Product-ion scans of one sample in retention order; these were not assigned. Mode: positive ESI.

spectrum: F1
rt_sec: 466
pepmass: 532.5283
mass: [121.0625, 133.0863, 165.0897, 177.1134, 221.1360, 277.2151, 403.2309, 515.3546, 515.4169, 532.5275]
rel: [8, 10, 7, 7, 7, 17, 40, 100, 22, 13]

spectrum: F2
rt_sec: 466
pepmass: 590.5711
mass: [133.0845, 165.0892, 195.1186, 200.2453, 277.2271, 573.3990, 590.5760]
rel: [11, 12, 9, 14, 5, 69, 100]

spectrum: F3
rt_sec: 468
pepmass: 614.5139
mass: [89.0621, 100.1151, 281.0161, 340.2990, 532.3376, 563.3367, 614.5065, 614.5186]
rel: [10, 33, 34, 19, 12, 48, 57, 100]

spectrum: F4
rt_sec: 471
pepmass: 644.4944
mass: [385.2709, 386.2867, 387.2812, 459.2734, 627.4518, 644.4967]
rel: [12, 10, 8, 12, 5, 100]

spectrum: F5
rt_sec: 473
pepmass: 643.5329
mass: [385.2744, 386.2771, 626.5258, 643.5295]
rel: [7, 5, 4, 100]

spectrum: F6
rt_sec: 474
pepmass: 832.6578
mass: [184.0715, 649.5145, 773.4987, 832.6559]
rel: [8, 17, 12, 100]

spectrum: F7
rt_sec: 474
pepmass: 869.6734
mass: [59.0644, 433.1653, 601.5120, 725.5223, 782.6181, 784.5761, 784.5979, 809.4290, 811.5867, 869.6639]
rel: [10, 2, 8, 21, 22, 25, 35, 5, 5, 100]

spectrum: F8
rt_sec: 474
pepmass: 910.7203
mass: [100.1107, 277.2120, 811.4722, 825.6074, 828.5583, 850.5146, 892.7501, 910.7252]
rel: [16, 4, 11, 7, 18, 14, 4, 100]

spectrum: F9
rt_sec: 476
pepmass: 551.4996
mass: [495.2750, 551.5074]
rel: [4, 100]

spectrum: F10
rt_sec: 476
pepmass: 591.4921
mass: [201.0700, 278.2140, 533.3558, 556.3554, 591.4925]
rel: [5, 6, 4, 2, 100]

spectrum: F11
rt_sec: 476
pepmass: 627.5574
mass: [627.3406, 627.3760, 627.3978, 627.5222, 627.5512, 627.6694]
rel: [9, 4, 30, 100, 26, 9]

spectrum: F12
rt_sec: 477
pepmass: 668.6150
mass: [385.2851, 668.6077]
rel: [100, 97]

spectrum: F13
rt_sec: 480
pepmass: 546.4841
mass: [89.0633, 133.0856, 151.1017, 209.1233, 417.3377, 511.3522, 529.4491]
rel: [47, 12, 100, 31, 43, 64, 16]

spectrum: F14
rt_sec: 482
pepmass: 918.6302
mass: [814.4111, 831.5768, 858.4858, 901.5405, 918.6253]
rel: [3, 4, 10, 6, 100]

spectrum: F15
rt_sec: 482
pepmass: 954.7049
mass: [59.0596, 429.3721, 954.7153]
rel: [3, 52, 100]

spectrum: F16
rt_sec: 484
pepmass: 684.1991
mass: [147.0665, 207.0331, 221.0817, 267.0029, 281.0499, 341.0177, 355.0706, 400.9917, 429.0875, 684.2021]
rel: [2, 3, 3, 2, 4, 17, 10, 3, 24, 100]

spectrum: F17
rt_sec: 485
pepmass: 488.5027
mass: [89.0583, 121.0629, 133.0873, 165.0898, 233.1916, 277.2166, 321.2419, 359.2053, 471.3316, 488.4991]
rel: [9, 8, 11, 10, 14, 21, 7, 46, 100, 6]

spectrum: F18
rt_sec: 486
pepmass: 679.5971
mass: [59.0615, 59.0674, 133.0861, 679.5925]
rel: [8, 6, 6, 100]

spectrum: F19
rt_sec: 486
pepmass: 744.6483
mass: [100.1152, 184.0743, 428.3206, 603.4943, 603.5316, 744.6463]
rel: [7, 8, 6, 9, 100, 24]

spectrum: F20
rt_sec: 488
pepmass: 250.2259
mass: [124.0840, 125.0646, 162.1211, 166.1365, 208.1810, 233.0849, 250.2277]
rel: [6, 3, 3, 8, 53, 16, 100]

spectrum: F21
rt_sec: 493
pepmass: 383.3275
mass: [121.0657, 322.9843, 322.9983]
rel: [61, 33, 100]

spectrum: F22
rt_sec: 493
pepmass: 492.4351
mass: [60.0824, 100.1133, 102.1289, 251.0453, 419.2277]
rel: [3, 8, 100, 7, 9]

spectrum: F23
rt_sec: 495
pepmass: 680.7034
mass: [327.0785, 383.1422, 495.2629, 551.3231, 607.3859, 663.4527]
rel: [2, 3, 24, 27, 28, 100]

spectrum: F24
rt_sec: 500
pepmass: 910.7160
mass: [100.1131, 432.3544, 492.3665, 612.4080, 785.3078, 815.3491, 828.5506, 850.6265, 852.6699, 910.7130]
rel: [3, 3, 16, 3, 2, 2, 2, 6, 3, 100]

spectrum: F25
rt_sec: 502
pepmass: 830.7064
mass: [184.0740, 198.0794, 625.5167, 647.5025, 650.6424, 668.6523, 771.4832, 771.5125, 772.5738, 795.6298]
rel: [60, 11, 11, 31, 47, 100, 41, 17, 13, 21]

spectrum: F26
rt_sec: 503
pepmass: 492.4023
mass: [60.0816, 102.1290, 251.0461, 411.0877, 475.2917, 492.4044]
rel: [4, 68, 1, 6, 14, 100]

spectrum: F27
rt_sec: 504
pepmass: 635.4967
mass: [635.3324, 635.3573, 635.4008, 635.4326, 635.4877, 635.5187]
rel: [11, 4, 28, 16, 31, 100]

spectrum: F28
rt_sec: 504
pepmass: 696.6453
mass: [511.2542, 579.5342, 581.5422, 623.3622, 679.4070, 696.6545]
rel: [2, 9, 100, 2, 4, 10]

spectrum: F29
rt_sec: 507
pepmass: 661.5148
mass: [603.5293, 661.5148]
rel: [3, 100]

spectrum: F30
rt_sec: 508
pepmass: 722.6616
mass: [100.1125, 452.2209, 580.5338, 605.6066, 607.5614, 623.6229, 635.5245, 662.4889, 705.4303, 722.6586]
rel: [11, 13, 10, 21, 100, 9, 12, 11, 14, 65]

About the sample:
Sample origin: Rattus norvegicus
Strain: low capacity runner (LCR)
Treatment: rest (no exercise)
Method: positive mode
Material: isolated skeletal muscle mitochondria (gastrocnemius)
Study: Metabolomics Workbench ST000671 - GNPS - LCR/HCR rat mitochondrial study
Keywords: Metabolomics Workbench, ST000671, MS analysis
